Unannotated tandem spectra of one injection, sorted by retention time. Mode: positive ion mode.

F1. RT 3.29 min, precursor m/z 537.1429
S (50-100%): m/z 205.0167, 223.0275, 241.0379
M (15-50%): m/z 371.0807, 389.0901
W (0-15%): m/z 187.0071, 206.0208, 224.0293, 242.0404, 259.0491, 267.1185, 295.1150, 372.0838

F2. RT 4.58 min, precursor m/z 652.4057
S (50-100%): m/z 273.2208, 412.3205, 443.3151
M (15-50%): m/z 123.0418, 135.0798, 197.0807, 274.2254, 345.1487, 383.2927, 395.2951, 413.3231, 444.3205, 447.1049, 472.3462

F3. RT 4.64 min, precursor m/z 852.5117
S (50-100%): m/z 852.5101
M (15-50%): m/z 430.3319
W (0-15%): m/z 343.1692, 415.1938, 428.3152, 431.3363, 448.3420, 449.3398, 591.3180, 592.3254, 593.3354, 629.2643, 631.2805, 850.4886

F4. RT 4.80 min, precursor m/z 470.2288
S (50-100%): m/z 345.1440
M (15-50%): m/z 346.1475
W (0-15%): m/z 123.0401, 123.0810, 180.0992, 181.0828, 193.0820, 197.0790, 209.0782, 267.1170, 281.1345, 283.1102, 467.2172, 468.3108

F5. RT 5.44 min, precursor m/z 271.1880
S (50-100%): m/z 271.1875
W (0-15%): m/z 95.0855, 97.0625, 105.0666, 109.0646, 111.0778, 119.0825, 121.0987, 123.0808, 137.0978, 139.0065, 143.0877, 149.0947, 171.1151

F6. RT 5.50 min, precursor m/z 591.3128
S (50-100%): m/z 343.1647
M (15-50%): m/z 137.0567, 180.1018, 197.0795, 289.1555, 301.1549, 303.1728, 344.1691, 466.2346, 591.3165
W (0-15%): m/z 123.0407, 181.0827, 255.1187, 467.2404

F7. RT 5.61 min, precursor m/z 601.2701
S (50-100%): m/z 299.1391
M (15-50%): m/z 300.1436
W (0-15%): m/z 285.1244, 301.1490, 303.1345

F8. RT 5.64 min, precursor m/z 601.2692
S (50-100%): m/z 299.1389
M (15-50%): m/z 300.1452, 301.1536
W (0-15%): m/z 123.0408, 181.0843, 193.0840, 195.0996, 197.0762, 209.0784, 223.0932, 255.1201, 267.1218, 285.1238, 303.1315

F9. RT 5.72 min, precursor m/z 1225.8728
S (50-100%): m/z 355.2635, 373.2739
M (15-50%): m/z 374.2779, 817.5832
W (0-15%): m/z 356.2667, 391.2848, 799.5733, 818.5862

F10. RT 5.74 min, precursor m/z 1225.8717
S (50-100%): m/z 355.2635, 373.2743
M (15-50%): m/z 374.2773, 817.5845
W (0-15%): m/z 356.2667, 391.2846, 799.5719, 818.5859

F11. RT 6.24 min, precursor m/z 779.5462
S (50-100%): m/z 355.2631, 371.2569, 373.2735
M (15-50%): m/z 197.0770, 309.2585, 325.2508, 337.2531, 356.2671, 372.2607, 374.2760, 391.2863
W (0-15%): m/z 123.0425, 310.2584, 392.2866

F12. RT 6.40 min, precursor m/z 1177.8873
S (50-100%): m/z 357.2791
M (15-50%): m/z 358.2825
W (0-15%): m/z 375.2895

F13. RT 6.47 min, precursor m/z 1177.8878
S (50-100%): m/z 357.2793
M (15-50%): m/z 358.2827, 375.2897, 785.5937
W (0-15%): m/z 339.2686, 376.2930, 786.5969

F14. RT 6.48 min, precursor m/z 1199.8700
S (50-100%): m/z 415.2824
M (15-50%): m/z 416.2859, 807.5746
W (0-15%): m/z 413.2667, 433.2928, 808.5778

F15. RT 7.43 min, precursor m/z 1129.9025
S (50-100%): m/z 359.2945
M (15-50%): m/z 360.2982
W (0-15%): m/z 195.1380, 323.2739, 341.2839

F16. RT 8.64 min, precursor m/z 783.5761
S (50-100%): m/z 355.2635
M (15-50%): m/z 356.2667, 357.2769
W (0-15%): m/z 358.2802, 373.2730

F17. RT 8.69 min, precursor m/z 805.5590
S (50-100%): m/z 805.5607
M (15-50%): m/z 123.0409, 123.0805, 137.0572, 181.0830, 197.0777, 209.0780, 237.1094, 255.1212, 283.1157, 403.1960
W (0-15%): m/z 269.1382, 311.1475, 329.1539

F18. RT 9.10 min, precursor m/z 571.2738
S (50-100%): m/z 123.0410, 181.0822, 209.0786
M (15-50%): m/z 123.0795, 137.0567, 195.1002, 197.0792, 237.1074, 255.1210, 267.1190, 311.1467, 313.1614, 325.1631, 329.1559

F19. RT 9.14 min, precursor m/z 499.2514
S (50-100%): m/z 123.0419, 181.0828, 255.1195
M (15-50%): m/z 123.0800, 137.0558, 179.0684, 183.0619, 193.0832, 195.0984, 223.0928, 235.1311, 237.1080, 267.1221, 295.1540

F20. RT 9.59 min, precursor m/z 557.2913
S (50-100%): m/z 123.0412, 181.0836
M (15-50%): m/z 123.0793, 137.0574, 183.0617, 195.0987, 197.0780, 209.0794, 223.0941, 235.1276, 255.1201, 267.1189, 295.1510, 329.1561

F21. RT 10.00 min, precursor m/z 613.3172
S (50-100%): m/z 123.0401, 137.0575, 181.0836, 195.0996, 197.0787, 209.0780, 237.1088, 255.1198, 329.1561
M (15-50%): m/z 97.0662, 123.0791, 307.1532, 313.1646, 341.1548

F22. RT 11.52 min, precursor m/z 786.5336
S (50-100%): m/z 124.0858
M (15-50%): m/z 495.2656, 551.3298, 552.3297, 607.3914, 608.3966, 663.4535, 664.4569
W (0-15%): m/z 122.0945, 125.0897, 137.0563, 439.2063, 496.2713, 665.4543

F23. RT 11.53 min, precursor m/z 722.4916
S (50-100%): m/z 495.2661, 551.3286, 607.3911, 663.4543
M (15-50%): m/z 439.2027, 496.2694, 552.3324, 608.3952, 664.4571, 685.4360
W (0-15%): m/z 497.2736, 553.3358, 609.3976, 665.4626

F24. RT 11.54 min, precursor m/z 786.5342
S (50-100%): m/z 124.0863
M (15-50%): m/z 495.2661, 551.3293, 552.3324, 607.3902, 608.3942, 663.4530
W (0-15%): m/z 125.0890, 439.2027, 496.2709, 609.3973, 664.4575

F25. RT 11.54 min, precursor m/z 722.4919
S (50-100%): m/z 495.2670, 551.3289, 607.3906, 663.4541
M (15-50%): m/z 439.2045, 496.2691, 552.3322, 608.3958, 664.4571, 685.4347
W (0-15%): m/z 440.2064, 553.3350, 609.3961, 665.4644

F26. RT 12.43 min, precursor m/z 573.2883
S (50-100%): m/z 123.0408, 181.0821, 329.1566
M (15-50%): m/z 137.0571, 183.0633, 195.0987, 197.0781, 209.0753, 223.0936, 237.1075, 255.1190, 313.1654, 571.5026, 573.2924

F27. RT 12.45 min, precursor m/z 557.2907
S (50-100%): m/z 123.0415, 181.0832, 237.1087, 255.1193, 295.1519, 313.1620
M (15-50%): m/z 137.0578, 195.0970, 197.0780, 209.0772, 221.1186, 223.0950, 329.1547, 557.2919

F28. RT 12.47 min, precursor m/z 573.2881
S (50-100%): m/z 123.0409, 137.0565, 179.0679, 181.0836, 183.0628, 197.0773, 255.1212, 329.1571
M (15-50%): m/z 193.0830, 195.0986, 209.0777, 237.1089, 251.1246, 313.1618

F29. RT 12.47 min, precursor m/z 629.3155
S (50-100%): m/z 123.0412, 255.1196, 329.1572
M (15-50%): m/z 137.0561, 181.0831, 183.0616, 195.0990, 197.0797, 209.0782, 211.0920, 237.1122, 313.1632, 325.1618, 341.1563

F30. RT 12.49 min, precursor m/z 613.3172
S (50-100%): m/z 123.0407, 197.0772, 237.1089, 255.1199, 313.1620, 329.1584
M (15-50%): m/z 137.0569, 181.0829, 195.0987, 209.0780, 223.0952, 253.1046, 295.1507, 323.1457

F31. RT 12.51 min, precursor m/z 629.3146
S (50-100%): m/z 123.0410, 329.1561
M (15-50%): m/z 137.0569, 181.0822, 183.0610, 197.0770, 209.0793, 237.1094, 255.1203, 295.1522, 311.1460, 313.1631, 323.1492, 325.1631

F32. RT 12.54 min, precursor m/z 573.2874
S (50-100%): m/z 123.0410, 181.0833, 197.0789, 255.1212, 329.1565
M (15-50%): m/z 137.0559, 179.0680, 183.0626, 195.1007, 209.0784, 211.0946, 223.0939, 313.1603, 571.2758

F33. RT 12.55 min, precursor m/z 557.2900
S (50-100%): m/z 123.0409, 181.0829, 195.0987
M (15-50%): m/z 177.0897, 179.1039, 183.0608, 197.0783, 209.0786, 223.0938, 237.1103, 255.1210, 311.1453, 313.1653, 329.1555

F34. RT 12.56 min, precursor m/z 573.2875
S (50-100%): m/z 123.0408, 181.0836, 197.0776, 329.1575
M (15-50%): m/z 137.0562, 179.0681, 209.0779, 237.1105, 253.1395, 255.1208, 295.1502, 311.1472, 313.1625, 571.2695

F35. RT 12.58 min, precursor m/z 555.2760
S (50-100%): m/z 123.0403, 181.0840, 237.1075, 313.1611
M (15-50%): m/z 183.0616, 193.0829, 195.0980, 197.0782, 209.0775, 223.0939, 251.1243, 255.1202, 295.1511, 553.2952

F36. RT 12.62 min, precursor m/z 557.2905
S (50-100%): m/z 123.0408, 181.0832, 195.0990, 197.0795, 209.0771, 223.0922, 237.1106, 255.1209
M (15-50%): m/z 137.0583, 251.1242, 295.1512, 309.1693, 313.1625, 555.2801

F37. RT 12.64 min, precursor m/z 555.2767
S (50-100%): m/z 123.0413, 181.0837, 237.1099
M (15-50%): m/z 137.0571, 183.0624, 193.0827, 195.0985, 197.0777, 209.0776, 223.0939, 251.1254, 255.1188, 295.1482, 311.1444

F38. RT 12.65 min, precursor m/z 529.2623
S (50-100%): m/z 123.0403, 181.0823, 197.0789, 255.1207, 267.1200
M (15-50%): m/z 137.0571, 183.0618, 209.0787, 221.1152, 223.0969, 269.1335, 283.1138, 295.1509, 329.1549

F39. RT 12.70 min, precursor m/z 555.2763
S (50-100%): m/z 123.0410, 181.0829, 197.0776, 237.1109
M (15-50%): m/z 137.0576, 183.0619, 193.0839, 195.0992, 209.0804, 223.0941, 235.1318, 255.1202, 295.1156, 555.2771

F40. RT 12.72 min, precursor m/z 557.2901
S (50-100%): m/z 123.0408, 137.0566, 181.0835, 195.0994, 197.0781, 209.0782, 237.1081, 555.2762
M (15-50%): m/z 177.0874, 211.0949, 255.1191, 295.1503, 313.1612, 329.1599

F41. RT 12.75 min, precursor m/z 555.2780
S (50-100%): m/z 123.0408, 181.0825, 195.0995, 237.1100
M (15-50%): m/z 193.0825, 197.0783, 209.0801, 221.1133, 223.0942, 251.1245, 253.1042, 255.1193, 295.1505, 329.1570

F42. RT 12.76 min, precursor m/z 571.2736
S (50-100%): m/z 123.0408, 181.0813, 255.1208, 329.1556
M (15-50%): m/z 137.0560, 195.0968, 197.0788, 209.0791, 223.0927, 237.1103, 253.1029, 267.1172, 283.1154, 313.1624

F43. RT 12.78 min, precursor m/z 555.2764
S (50-100%): m/z 123.0410, 181.0828, 237.1103, 255.1193
M (15-50%): m/z 137.0566, 193.0847, 195.0986, 197.0791, 209.0778, 223.0947, 235.1315, 295.1144, 295.1512, 313.1613

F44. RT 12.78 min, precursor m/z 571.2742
S (50-100%): m/z 123.0413, 137.0562, 181.0830, 197.0772, 209.0779, 223.0933, 255.1200, 329.1567
M (15-50%): m/z 183.0623, 193.0837, 195.0985, 237.1111, 267.1210, 313.1628

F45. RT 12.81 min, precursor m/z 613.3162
S (50-100%): m/z 123.0413, 137.0555, 181.0839, 209.0783, 255.1190, 313.1612, 329.1568
M (15-50%): m/z 197.0788, 223.0940, 237.1099, 295.1529, 311.1466, 341.1573, 351.1794

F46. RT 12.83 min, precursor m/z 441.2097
S (50-100%): m/z 123.0410, 181.0832, 197.0779, 209.0786, 237.1090, 255.1194
M (15-50%): m/z 137.0559, 177.0877, 183.0641, 195.1017, 223.0931, 235.1303, 251.0886, 439.2342

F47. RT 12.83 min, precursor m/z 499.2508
S (50-100%): m/z 123.0411, 181.0838, 237.1089, 255.1193
M (15-50%): m/z 137.0561, 193.0818, 195.0993, 197.0780, 209.0776, 235.1308, 251.1255, 267.1189, 295.1518, 499.2483

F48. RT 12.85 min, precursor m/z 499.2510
S (50-100%): m/z 123.0407, 181.0833, 255.1206
M (15-50%): m/z 137.0568, 177.0882, 179.0682, 179.1048, 183.0630, 193.0832, 195.0985, 197.0786, 209.0786, 223.0927, 237.1100

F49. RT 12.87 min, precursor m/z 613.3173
S (50-100%): m/z 123.0408, 181.0833, 209.0779, 255.1212, 313.1625, 329.1559
M (15-50%): m/z 137.0569, 195.0977, 197.0792, 223.0945, 237.1097, 253.1040, 309.1308, 311.1484

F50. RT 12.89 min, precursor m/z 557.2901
S (50-100%): m/z 123.0405, 181.0829, 195.0990
M (15-50%): m/z 137.0559, 177.0871, 197.0783, 209.0788, 237.1087, 255.1204, 295.1510, 311.1448, 313.1639, 329.1567, 557.2927

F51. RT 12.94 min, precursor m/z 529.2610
S (50-100%): m/z 123.0413, 181.0828, 209.0780, 255.1199, 267.1209
M (15-50%): m/z 137.0557, 179.1039, 197.0781, 223.0932, 237.1100, 251.1243, 283.1150, 325.1594, 329.1560

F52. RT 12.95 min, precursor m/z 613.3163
S (50-100%): m/z 123.0410, 137.0566, 181.0829, 197.0770, 209.0800, 237.1086, 255.1204, 311.1472, 313.1638, 323.1486, 329.1552
M (15-50%): m/z 211.0952, 295.1510, 341.1595

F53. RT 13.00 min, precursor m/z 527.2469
S (50-100%): m/z 123.0414, 137.0569, 181.0836, 209.0767, 267.1196
M (15-50%): m/z 195.0988, 197.0769, 223.0955, 235.1286, 237.1085, 255.1209, 281.1372, 283.1145, 329.1583

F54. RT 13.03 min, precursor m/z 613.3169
S (50-100%): m/z 123.0405, 181.0826, 195.0986, 209.0774, 255.1202, 313.1618, 329.1569
M (15-50%): m/z 137.0569, 183.0637, 197.0773, 237.1093, 311.1487, 341.1563, 613.3196

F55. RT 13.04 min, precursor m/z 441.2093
S (50-100%): m/z 123.0407, 181.0835, 255.1196
M (15-50%): m/z 137.0562, 165.0535, 177.0879, 183.0632, 197.0778, 209.0775, 223.0918, 235.1308, 237.1098, 251.1240, 439.2292

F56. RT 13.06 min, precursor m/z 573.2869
S (50-100%): m/z 123.0410, 181.0827, 195.0981, 197.0780, 255.1190, 329.1568
M (15-50%): m/z 137.0566, 183.0616, 209.0769, 211.0937, 223.0923, 253.1419, 267.1200, 313.1633

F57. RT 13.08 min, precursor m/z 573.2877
S (50-100%): m/z 123.0412, 137.0565, 181.0844, 195.0987, 197.0773, 237.1100, 255.1202, 313.1610, 329.1568
M (15-50%): m/z 183.0629, 251.1237, 267.1204, 311.1494, 325.1614

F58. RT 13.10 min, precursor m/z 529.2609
S (50-100%): m/z 123.0416, 181.0836, 197.0781, 209.0793, 255.1185, 267.1195
M (15-50%): m/z 137.0562, 195.0994, 211.0929, 221.1164, 223.0939, 237.1106, 281.1331, 529.2599

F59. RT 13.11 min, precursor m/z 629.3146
S (50-100%): m/z 123.0412, 181.0834, 255.1189, 329.1578
M (15-50%): m/z 137.0562, 183.0633, 195.0999, 197.0787, 209.0779, 223.0932, 237.1084, 313.1615, 325.1620, 341.1574

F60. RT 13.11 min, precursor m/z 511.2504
S (50-100%): m/z 123.0405, 181.0838, 195.0980, 197.0791, 209.0786, 235.1303, 237.1093, 267.1218, 511.2531
M (15-50%): m/z 193.0839, 223.0931, 251.1248, 307.1534, 509.2685

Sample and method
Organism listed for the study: Homo sapiens
Mass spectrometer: maXis
This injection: extract: ethanol; method: C18 RP-UHPLC, positive polarity, Bruker maXis Impact
Data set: CIAO C18-LC-MS/MS Positive Polarity
Repository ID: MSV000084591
